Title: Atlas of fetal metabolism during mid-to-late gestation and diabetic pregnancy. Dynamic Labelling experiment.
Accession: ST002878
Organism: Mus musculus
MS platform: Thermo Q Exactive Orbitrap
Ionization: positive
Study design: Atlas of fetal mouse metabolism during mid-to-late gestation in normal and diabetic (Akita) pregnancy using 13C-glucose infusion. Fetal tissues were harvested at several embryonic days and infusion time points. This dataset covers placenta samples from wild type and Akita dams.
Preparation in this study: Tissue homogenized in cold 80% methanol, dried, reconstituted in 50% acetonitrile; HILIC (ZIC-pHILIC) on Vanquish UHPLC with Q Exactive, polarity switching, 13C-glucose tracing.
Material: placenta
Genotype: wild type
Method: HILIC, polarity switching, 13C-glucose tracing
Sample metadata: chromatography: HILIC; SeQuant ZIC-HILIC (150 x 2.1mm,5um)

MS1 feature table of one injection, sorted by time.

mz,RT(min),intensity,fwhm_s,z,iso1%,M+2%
252.0246,16.76,1.8e4,155,-,-,-
296.0508,16.76,1.5e4,158,-,-,-
462.8554,16.76,3.0e3,31,-,-,-
130.9576,16.82,7.7e3,105,-,-,-
292.8751,16.82,5.6e3,58,-,-,-
156.1382,16.82,4.2e3,98,-,-,-
398.8394,16.82,3.9e3,41,-,-,-
102.1280,16.82,3.0e3,68,-,-,-
300.8841,16.82,2.9e3,31,-,-,-
223.1686,16.82,2.9e3,20,-,-,-
507.9787,16.82,2.8e3,27,-,-,-
376.8370,16.82,2.8e3,37,-,-,-
550.8096,16.87,5.5e3,132,-,-,-
488.8091,16.87,5.5e3,139,-,-,-
467.9858,16.87,4.9e3,105,-,-,-
156.1098,16.87,4.6e3,191,-,-,-
566.7849,16.87,4.6e3,132,-,-,-
193.1584,16.87,4.5e3,294,-,-,-
528.8015,16.87,4.5e3,78,-,-,-
484.8376,16.87,4.2e3,95,-,-,-
326.8804,16.87,3.7e3,135,-,-,-
88.0220,16.87,3.4e3,41,-,-,-
212.1385,16.87,2.5e3,34,-,-,-
212.0808,16.93,1.4e4,75,-,-,-
322.8784,16.93,1.1e4,145,-,-,-
279.1005,16.93,2.9e3,27,-,-,-
180.9638,16.99,2.7e4,161,-,-,-
164.9298,16.99,2.5e4,145,-,-,-
169.1334,16.99,4.1e3,135,-,-,-
314.3043,16.99,2.6e3,14,-,-,-
226.9040,17.04,1.5e4,92,-,-,-
286.9275,17.04,7.0e3,88,-,-,-
128.9581,17.04,6.2e3,72,-,-,-
212.1274,17.04,5.1e3,102,-,-,-
162.9531,17.04,4.9e3,221,-,-,-
240.9179,17.04,4.1e3,191,-,-,-
103.0868,17.04,3.4e3,17,-,-,-
317.1908,17.04,3.3e3,75,-,-,-
181.9385,17.10,8.7e3,48,-,-,-
572.7911,17.10,5.3e3,112,-,-,-
280.8633,17.10,4.0e3,41,-,-,-
117.0911,17.10,3.5e3,81,-,-,-
220.8965,17.10,3.3e3,13,-,-,-
141.0656,17.10,3.2e3,27,-,-,-
87.0557,17.10,3.1e3,58,-,-,-
129.0909,17.10,3.0e3,82,-,-,-
130.1225,17.10,3.0e3,44,-,-,-
151.0751,17.10,2.8e3,21,-,-,-
366.8691,17.16,8.0e3,148,-,-,-
112.0759,17.16,7.5e3,51,-,-,-
528.8275,17.16,4.9e3,135,-,-,-
114.1189,17.16,3.3e3,48,-,-,-
244.1902,17.16,3.3e3,24,-,-,-
137.0247,17.16,3.0e3,24,-,-,-
271.1429,17.16,2.9e3,41,-,-,-
215.0764,17.21,6.4e3,290,-,-,-
128.9585,17.21,5.5e3,91,-,-,-
616.7806,17.21,3.1e3,41,-,-,-
240.9299,17.27,1.1e4,217,-,-,-
164.9203,17.27,4.2e3,145,-,-,-
265.9178,17.27,4.2e3,82,-,-,-
159.0762,17.27,4.0e3,88,-,-,-
152.1068,17.27,3.7e3,71,-,-,-
316.1874,17.32,1.6e4,254,-,-,-
142.9479,17.32,1.1e4,224,-,-,-
113.1092,17.32,3.4e3,54,-,-,-
507.9784,17.32,2.9e3,20,-,-,-
284.9196,17.44,5.9e3,102,-,-,-
116.9621,17.44,2.6e3,24,-,-,-
300.8967,17.49,1.7e4,303,-,-,-
266.9140,17.49,1.2e4,168,-,-,-
340.9150,17.49,3.5e3,98,-,-,-
153.1020,17.49,3.5e3,24,-,-,-
102.1280,17.49,3.4e3,24,-,-,-
286.2734,17.49,3.0e3,68,-,-,-
466.8273,17.55,7.2e3,142,-,-,-
256.0583,17.55,7.1e3,204,-,-,-
110.0966,17.55,4.5e3,142,-,-,-
404.8575,17.55,4.1e3,178,-,-,-
462.8558,17.55,3.9e3,61,-,-,-
306.9015,17.55,3.9e3,58,-,-,-
171.1015,17.55,3.5e3,27,-,-,-
130.0321,17.55,3.2e3,37,-,-,-
422.8378,17.61,8.3e3,132,-,-,-
166.9747,17.66,2.4e4,290,-,-,-
119.0856,17.66,7.7e3,173,-,-,-
262.9120,17.66,4.9e3,129,-,-,-
212.0613,17.66,4.5e3,98,-,-,-
135.0763,17.66,4.2e3,122,-,-,-
242.9068,17.66,3.8e3,132,-,-,-
240.1224,17.66,3.1e3,24,-,-,-
212.0330,17.72,4.3e4,300,-,-,-
206.9429,17.72,5.0e3,198,-,-,-
243.9360,17.72,3.8e3,71,-,-,-
210.1853,17.72,2.8e3,31,-,-,-
155.1064,17.78,3.9e4,216,-,-,-
400.8558,17.78,1.4e4,205,-,-,-
544.8038,17.78,5.6e3,151,-,-,-
81.0259,17.78,4.1e3,278,-,-,-
224.8808,17.83,5.5e3,107,-,-,-
